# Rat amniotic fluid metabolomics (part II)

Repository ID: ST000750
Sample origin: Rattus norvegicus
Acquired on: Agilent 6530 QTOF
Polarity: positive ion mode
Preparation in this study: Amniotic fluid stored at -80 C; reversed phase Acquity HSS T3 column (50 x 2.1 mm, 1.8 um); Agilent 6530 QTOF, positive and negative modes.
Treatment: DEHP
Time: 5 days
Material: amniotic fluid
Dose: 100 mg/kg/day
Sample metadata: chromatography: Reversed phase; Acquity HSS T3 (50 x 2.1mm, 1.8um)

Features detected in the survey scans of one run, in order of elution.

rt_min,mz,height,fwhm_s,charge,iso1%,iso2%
23.39,597.394,2.1e3,9,-,-,-
23.39,136.064,1.8e3,49,-,-,-
23.39,267.169,1.7e3,11,-,-,-
23.40,127.969,7.0e3,4,-,-,-
23.40,167.062,5.9e3,9,-,-,-
23.40,422.301,2.7e3,3,-,-,-
23.40,865.626,2.1e3,3,1,59,-
23.40,475.292,1.8e3,4,-,-,-
23.40,171.098,1.7e3,18,-,-,-
23.40,147.954,6.2e3,202,-,-,-
23.40,777.572,2.7e3,3,-,-,-
23.40,571.403,1.8e3,3,-,-,-
23.41,255.946,1.9e3,11,-,-,-
23.41,419.317,1.8e3,9,-,-,-
23.42,611.407,7.2e3,4,1,52,-
23.42,733.545,2.9e3,4,1,43,-
23.42,501.358,2.5e3,4,-,-,-
23.42,170.992,1.9e3,13,-,-,-
23.43,421.331,2.9e3,7,-,-,-
23.43,689.522,2.5e3,4,-,-,-
23.43,316.253,2.1e3,2,-,-,-
23.43,298.281,1.9e3,3,-,-,-
23.43,374.340,1.8e3,4,-,-,-
23.43,397.226,1.6e3,8,-,-,-
23.45,645.497,2.4e3,3,-,-,-
23.45,117.959,2.2e3,16,-,-,-
23.45,193.125,7.4e3,3,2,27,-
23.45,347.294,4.0e3,3,1,32,-
23.45,601.467,2.4e3,4,-,-,-
23.45,168.016,2.1e3,37,-,-,-
23.45,239.150,1.8e3,11,-,-,-
23.46,557.439,1.9e3,4,1,39,-
23.47,473.361,6.4e3,4,1,26,-
23.47,309.210,2.9e3,24,-,-,-
23.47,433.329,2.4e3,4,-,-,-
23.47,142.033,2.2e3,3,-,-,-
23.47,337.235,2.0e3,5,-,-,-
23.48,187.984,4.6e3,115,-,-,-
23.48,128.981,2.4e3,12,-,-,-
23.48,513.414,2.1e3,4,1,39,-
